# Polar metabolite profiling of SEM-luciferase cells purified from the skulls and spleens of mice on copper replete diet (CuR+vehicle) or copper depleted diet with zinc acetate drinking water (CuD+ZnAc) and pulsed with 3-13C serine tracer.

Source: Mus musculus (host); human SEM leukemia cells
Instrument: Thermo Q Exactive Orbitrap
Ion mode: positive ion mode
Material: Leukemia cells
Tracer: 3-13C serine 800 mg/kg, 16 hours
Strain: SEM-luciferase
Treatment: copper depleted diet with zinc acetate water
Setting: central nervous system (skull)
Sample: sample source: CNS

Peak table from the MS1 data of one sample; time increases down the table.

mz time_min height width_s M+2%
477.280 4.66 1.8e5 16 -
303.064 4.67 2.9e5 23 -
327.187 4.67 2.3e5 23 -
290.259 4.67 2.3e5 19 -
242.171 4.67 1.7e5 13 -
119.092 4.69 5.7e5 30 -
91.713 4.69 3.0e5 31 -
158.190 4.69 2.5e5 44 -
533.354 4.69 2.4e5 19 -
118.094 4.71 1.2e6 19 -
658.475 4.71 1.8e5 14 -
112.086 4.73 1.0e6 7 -
814.431 4.73 3.5e5 54 -
752.484 4.73 3.1e5 30 -
451.910 4.73 2.8e5 22 -
796.510 4.73 2.3e5 32 -
256.169 4.73 2.2e5 63 -
306.252 4.75 3.5e5 119 -
466.878 4.75 3.2e5 68 -
102.066 4.75 2.3e5 17 -
245.059 4.77 1.2e6 27 -
344.212 4.77 8.5e5 22 -
708.455 4.77 4.7e5 32 -
231.093 4.77 4.3e5 23 -
394.331 4.77 4.1e5 61 -
410.918 4.77 2.5e5 7 -
310.099 4.77 1.8e5 9 -
300.190 4.79 5.5e5 19 -
831.430 4.79 3.3e5 24 -
754.541 4.79 2.3e5 9 -
157.133 4.79 2.3e5 15 -
452.903 4.79 2.2e5 10 -
706.505 4.79 1.6e5 40 -
118.065 4.81 5.4e5 24 -
468.360 4.81 3.4e5 25 -
118.095 4.83 8.7e5 17 -
200.175 4.83 3.6e5 19 -
735.539 4.83 3.1e5 19 -
254.102 4.83 2.7e5 31 -
838.601 4.83 2.5e5 24 -
